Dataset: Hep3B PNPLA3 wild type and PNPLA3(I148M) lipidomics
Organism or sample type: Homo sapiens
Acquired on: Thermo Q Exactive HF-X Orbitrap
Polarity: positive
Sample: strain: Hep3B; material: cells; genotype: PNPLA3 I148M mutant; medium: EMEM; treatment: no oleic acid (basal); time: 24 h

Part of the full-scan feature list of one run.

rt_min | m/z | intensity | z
11.65 | 1624.080 | 1.4e6 | 1
11.65 | 1522.085 | 1.2e6 | -
11.65 | 522.598 | 8.4e5 | -
11.68 | 1580.087 | 1.7e6 | 1
11.68 | 1462.082 | 1.4e6 | 1
11.69 | 847.603 | 2.5e6 | -
11.69 | 860.541 | 1.2e6 | -
11.69 | 600.468 | 1.1e6 | -
11.69 | 738.645 | 1.1e6 | -
11.71 | 728.522 | 2.5e6 | 1
11.71 | 653.549 | 2.5e6 | 1
11.71 | 682.653 | 1.5e6 | -
11.71 | 1488.094 | 1.1e6 | -
11.71 | 628.500 | 8.1e5 | -
11.72 | 864.569 | 1.3e6 | -
11.72 | 584.473 | 1.1e6 | -
11.72 | 1558.099 | 7.6e5 | -
11.74 | 774.543 | 5.9e6 | 1
11.74 | 1495.144 | 2.0e6 | 1
11.74 | 841.567 | 1.9e6 | -
11.74 | 714.934 | 1.2e6 | -
11.74 | 797.652 | 8.9e5 | -
11.74 | 496.421 | 7.6e5 | -
11.75 | 776.599 | 6.1e6 | -
11.75 | 1511.176 | 4.3e6 | 1
11.75 | 690.543 | 2.7e6 | -
11.75 | 1473.158 | 2.6e6 | 1
11.75 | 1478.115 | 2.5e6 | 1
11.75 | 726.238 | 9.5e5 | -
11.75 | 1515.121 | 8.3e5 | -
11.77 | 804.553 | 8.1e6 | 1
11.77 | 1506.223 | 5.3e6 | 1
11.77 | 759.693 | 3.1e6 | -
11.77 | 1504.132 | 3.0e6 | -
11.77 | 1485.159 | 2.3e6 | 1
11.77 | 615.534 | 1.8e6 | -
11.77 | 791.574 | 1.7e6 | -
11.77 | 1452.099 | 1.3e6 | -
11.77 | 1565.142 | 1.3e6 | -
11.77 | 1506.132 | 1.1e6 | 1
11.78 | 892.589 | 2.3e6 | -
11.78 | 313.274 | 1.5e6 | -
11.78 | 760.709 | 1.4e6 | -
11.78 | 1466.115 | 1.2e6 | 1
11.78 | 753.991 | 9.6e5 | -
11.78 | 776.558 | 6.8e5 | -
11.79 | 890.582 | 1.7e6 | -
11.79 | 691.547 | 1.5e6 | -
11.79 | 1562.196 | 1.4e6 | -
11.79 | 1591.162 | 9.0e5 | -
11.81 | 1499.175 | 6.7e6 | -
11.81 | 753.676 | 3.4e6 | -
11.81 | 886.630 | 1.2e6 | -
11.81 | 753.234 | 1.2e6 | 2
11.82 | 777.602 | 1.7e6 | -
11.82 | 751.600 | 1.7e6 | -
11.84 | 836.606 | 7.0e6 | -
11.84 | 1537.192 | 6.4e6 | 1
11.84 | 784.670 | 3.7e6 | -
11.84 | 678.507 | 1.0e6 | -
11.85 | 1500.184 | 5.7e6 | 1
11.85 | 1568.162 | 3.1e6 | -
11.85 | 830.567 | 2.9e6 | -
11.85 | 1505.134 | 2.6e6 | -
11.85 | 1563.206 | 1.7e6 | 1
11.85 | 822.540 | 1.6e6 | -
11.85 | 785.504 | 1.5e6 | -
11.87 | 880.590 | 5.1e6 | 1
11.87 | 1052.709 | 3.0e6 | 1
11.87 | 1592.164 | 1.9e6 | 1
11.87 | 826.558 | 1.4e6 | -
11.87 | 1533.157 | 1.3e6 | -
11.87 | 746.198 | 9.8e5 | -
11.88 | 1530.148 | 5.5e6 | 1
11.88 | 1492.131 | 3.5e6 | 1
11.88 | 740.645 | 2.6e6 | -
11.88 | 752.570 | 2.6e6 | -
11.88 | 818.605 | 2.0e6 | -
11.88 | 794.595 | 1.9e6 | -
11.88 | 1555.150 | 1.6e6 | -
11.88 | 1561.189 | 1.4e6 | -
11.88 | 741.635 | 1.2e6 | -
11.88 | 803.580 | 9.1e5 | -
11.88 | 1525.194 | 9.0e5 | -
11.90 | 784.651 | 4.2e6 | -
11.90 | 604.538 | 3.6e6 | -
11.90 | 1556.163 | 3.0e6 | 1
11.90 | 339.289 | 2.9e6 | -
11.90 | 341.305 | 2.1e6 | -
11.90 | 863.563 | 1.6e6 | -
11.90 | 777.563 | 1.2e6 | -
11.91 | 570.547 | 1.9e6 | -
11.91 | 1594.176 | 1.8e6 | 1
11.91 | 820.607 | 1.7e6 | -
11.91 | 848.616 | 1.3e6 | -
11.91 | 746.942 | 1.0e6 | -
11.92 | 819.609 | 1.2e6 | -
11.92 | 868.587 | 1.2e6 | -
11.92 | 1545.165 | 1.1e6 | -
11.92 | 831.570 | 1.1e6 | -
11.94 | 710.559 | 1.8e6 | -
11.94 | 817.388 | 1.0e6 | -
11.94 | 803.896 | 9.3e5 | -
11.94 | 591.534 | 6.9e5 | -
11.95 | 1488.099 | 2.0e6 | 1
11.95 | 367.320 | 1.5e6 | -
11.95 | 743.602 | 1.3e6 | -
11.95 | 765.525 | 1.1e6 | -
11.95 | 340.293 | 9.6e5 | -
11.95 | 1574.117 | 8.9e5 | 1
11.95 | 302.794 | 8.0e5 | -
11.97 | 601.519 | 4.6e6 | 1
11.97 | 1519.149 | 3.2e6 | 1
11.97 | 745.548 | 2.1e6 | -
11.97 | 651.535 | 1.5e6 | -
11.97 | 1524.096 | 9.7e5 | 1
11.97 | 894.606 | 9.2e5 | -
11.97 | 748.535 | 8.9e5 | -
11.98 | 1512.098 | 3.7e6 | 1
11.98 | 1508.070 | 2.5e6 | 1
11.98 | 1559.087 | 1.1e6 | -
11.98 | 1470.054 | 9.9e5 | -
11.98 | 909.616 | 9.3e5 | -
12.00 | 1532.064 | 3.2e6 | 1
12.00 | 563.503 | 2.7e6 | 1
12.00 | 1576.130 | 1.7e6 | 1
12.00 | 810.511 | 1.2e6 | -
12.00 | 742.498 | 8.1e5 | -
12.01 | 818.568 | 3.9e6 | 1
12.01 | 1550.117 | 2.9e6 | 1
12.01 | 760.373 | 1.2e6 | -
12.01 | 778.900 | 9.0e5 | -
12.03 | 889.579 | 7.8e6 | 1
12.03 | 788.597 | 1.6e6 | -
12.03 | 1472.067 | 1.3e6 | 1
12.03 | 1496.069 | 1.3e6 | -
12.03 | 1655.112 | 1.2e6 | 1
12.03 | 1558.076 | 9.9e5 | -
12.04 | 627.534 | 6.6e6 | 1
12.04 | 930.606 | 4.1e6 | 1
12.04 | 653.550 | 2.8e6 | 1
12.04 | 1515.118 | 2.4e6 | -
12.04 | 1560.096 | 1.4e6 | -
12.04 | 913.579 | 1.3e6 | -
12.04 | 762.564 | 1.2e6 | -
12.04 | 814.613 | 1.1e6 | -
12.04 | 911.563 | 1.1e6 | -
12.04 | 1562.108 | 7.7e5 | -
12.05 | 791.538 | 1.9e6 | -
12.05 | 674.510 | 1.0e6 | -
12.05 | 1543.149 | 8.2e5 | -
12.07 | 214.402 | 1.7e6 | -
12.07 | 1476.098 | 9.5e5 | 1
12.08 | 692.558 | 4.1e6 | 1
12.08 | 615.487 | 8.5e5 | -
12.08 | 571.460 | 7.8e5 | -
12.10 | 589.519 | 4.2e6 | 1
12.10 | 790.536 | 3.6e6 | -
12.10 | 1498.081 | 2.5e6 | 1
12.10 | 700.528 | 6.9e5 | -
12.11 | 752.520 | 1.4e6 | -
12.11 | 850.559 | 1.3e6 | 1
12.14 | 792.590 | 5.2e6 | 1
12.14 | 716.558 | 3.5e6 | 1
12.14 | 784.518 | 1.8e6 | -
12.14 | 1522.082 | 1.0e6 | 1
12.14 | 1333.083 | 7.0e5 | -
12.14 | 802.533 | 6.4e5 | -
12.16 | 713.656 | 2.7e6 | 1
12.16 | 668.617 | 1.9e6 | 1
12.16 | 639.534 | 1.4e6 | -
12.16 | 1564.126 | 1.1e6 | 1
12.16 | 1344.079 | 9.2e5 | 1
12.16 | 849.620 | 9.2e5 | -
12.16 | 1484.070 | 8.2e5 | -
12.16 | 604.538 | 6.8e5 | -
12.17 | 264.268 | 4.4e6 | 1
12.17 | 502.498 | 3.8e6 | 1
12.17 | 613.519 | 3.6e6 | 1
12.17 | 1076.031 | 1.8e6 | 1
12.17 | 1306.064 | 1.2e6 | 1
12.17 | 880.590 | 1.0e6 | -
12.17 | 688.520 | 9.2e5 | -
12.18 | 576.475 | 2.6e6 | 1
12.18 | 582.557 | 2.1e6 | 1
12.18 | 282.279 | 9.1e5 | -
12.18 | 1332.080 | 8.9e5 | -
12.20 | 864.574 | 1.9e6 | 1
12.20 | 804.551 | 8.0e5 | -
12.20 | 1292.048 | 6.5e5 | -
12.21 | 526.519 | 7.3e5 | -
12.23 | 591.534 | 1.6e6 | -
12.23 | 693.686 | 7.1e5 | -
12.24 | 848.617 | 1.1e6 | -
12.24 | 666.658 | 1.1e6 | -
12.24 | 672.525 | 8.5e5 | -
12.26 | 776.543 | 5.1e6 | 1
12.26 | 681.650 | 4.9e6 | -
12.26 | 918.606 | 2.0e6 | 1
12.26 | 641.549 | 1.6e6 | 1
